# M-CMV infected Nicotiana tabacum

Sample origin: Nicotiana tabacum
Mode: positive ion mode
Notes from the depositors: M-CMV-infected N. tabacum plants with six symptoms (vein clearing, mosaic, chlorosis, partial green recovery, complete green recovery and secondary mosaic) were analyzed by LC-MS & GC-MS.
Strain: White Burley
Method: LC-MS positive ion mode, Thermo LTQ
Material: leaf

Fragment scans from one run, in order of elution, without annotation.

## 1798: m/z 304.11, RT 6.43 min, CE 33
199.07 → 17
270.95 → 2
271.97 → 2
285.48 → 4
286.11 → 5
286.76 → 100

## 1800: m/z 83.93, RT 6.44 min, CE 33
83.87 → 100

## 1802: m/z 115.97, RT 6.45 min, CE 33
83.43 → 10
84.05 → 100
86.95 → 3
96.83 → 6
115.95 → 97

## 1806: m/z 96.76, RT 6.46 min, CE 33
95.88 → 55
96.88 → 100

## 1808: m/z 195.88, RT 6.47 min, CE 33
163.81 → 100
181.76 → 5

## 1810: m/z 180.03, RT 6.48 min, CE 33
131.91 → 19
133.07 → 72
134.00 → 51
134.99 → 12
146.94 → 4
147.92 → 7
150.96 → 5
161.06 → 8
162.08 → 18
163.01 → 100

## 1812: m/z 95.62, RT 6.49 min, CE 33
94.86 → 88
95.83 → 100

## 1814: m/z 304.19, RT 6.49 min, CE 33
199.20 → 16
285.30 → 2
286.83 → 100

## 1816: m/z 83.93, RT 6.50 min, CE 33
83.89 → 100

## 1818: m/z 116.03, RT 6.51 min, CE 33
83.84 → 100
86.91 → 2
96.81 → 6
115.86 → 86

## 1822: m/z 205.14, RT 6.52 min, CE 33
148.94 → 9
159.16 → 3
169.20 → 11
170.01 → 20
173.00 → 2
185.97 → 54
187.01 → 100
187.97 → 6

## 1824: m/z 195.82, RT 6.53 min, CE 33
163.87 → 100
181.82 → 4

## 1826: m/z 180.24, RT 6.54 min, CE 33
132.03 → 13
133.04 → 82
134.02 → 100
134.99 → 21
144.98 → 3
147.98 → 4
151.06 → 3
160.96 → 7
162.24 → 22
163.03 → 89

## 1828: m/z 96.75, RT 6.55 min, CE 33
95.86 → 57
97.01 → 100

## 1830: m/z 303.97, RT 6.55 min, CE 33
110.85 → 3
199.06 → 22
270.97 → 2
271.90 → 2
285.11 → 3
286.15 → 12
286.95 → 100

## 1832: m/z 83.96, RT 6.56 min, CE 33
83.86 → 100

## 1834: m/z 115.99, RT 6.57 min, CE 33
83.19 → 4
83.92 → 100
86.95 → 4
87.95 → 2
96.90 → 9
97.85 → 2
115.91 → 86

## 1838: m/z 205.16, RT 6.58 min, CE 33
148.96 → 11
158.92 → 5
168.99 → 8
170.05 → 24
173.19 → 3
173.96 → 4
185.91 → 52
187.03 → 100
188.05 → 6

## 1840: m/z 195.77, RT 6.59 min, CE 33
163.13 → 7
163.98 → 100
177.05 → 2
181.66 → 5

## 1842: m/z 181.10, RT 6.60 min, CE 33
132.09 → 6
133.04 → 61
134.00 → 100
135.10 → 24
148.95 → 10
160.90 → 2
161.99 → 7
163.03 → 40
164.00 → 4

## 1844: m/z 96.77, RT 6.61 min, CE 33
95.94 → 50
96.92 → 100

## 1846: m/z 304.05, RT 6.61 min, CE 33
111.11 → 3
199.15 → 24
272.10 → 2
286.34 → 32
287.03 → 100

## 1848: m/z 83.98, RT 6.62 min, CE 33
83.87 → 100

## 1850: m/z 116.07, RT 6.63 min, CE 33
83.90 → 100
87.00 → 3
87.98 → 2
96.89 → 9
97.91 → 2
116.00 → 86

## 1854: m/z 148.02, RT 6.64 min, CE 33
73.85 → 6
87.98 → 4
100.97 → 14
101.97 → 36
114.88 → 2
118.94 → 3
120.99 → 7
128.89 → 65
129.96 → 100
130.88 → 19

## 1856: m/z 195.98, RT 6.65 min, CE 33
163.17 → 6
164.07 → 100
181.61 → 5

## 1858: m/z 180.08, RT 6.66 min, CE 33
132.04 → 18
133.06 → 78
134.03 → 79
135.04 → 20
144.75 → 4
146.90 → 6
150.99 → 5
161.00 → 9
162.10 → 18
162.92 → 100

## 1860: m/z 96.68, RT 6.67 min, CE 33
68.99 → 1
96.81 → 100

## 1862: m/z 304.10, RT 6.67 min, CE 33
199.12 → 18
285.41 → 3
286.79 → 100

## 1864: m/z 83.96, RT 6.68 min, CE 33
82.83 → 1
83.84 → 100
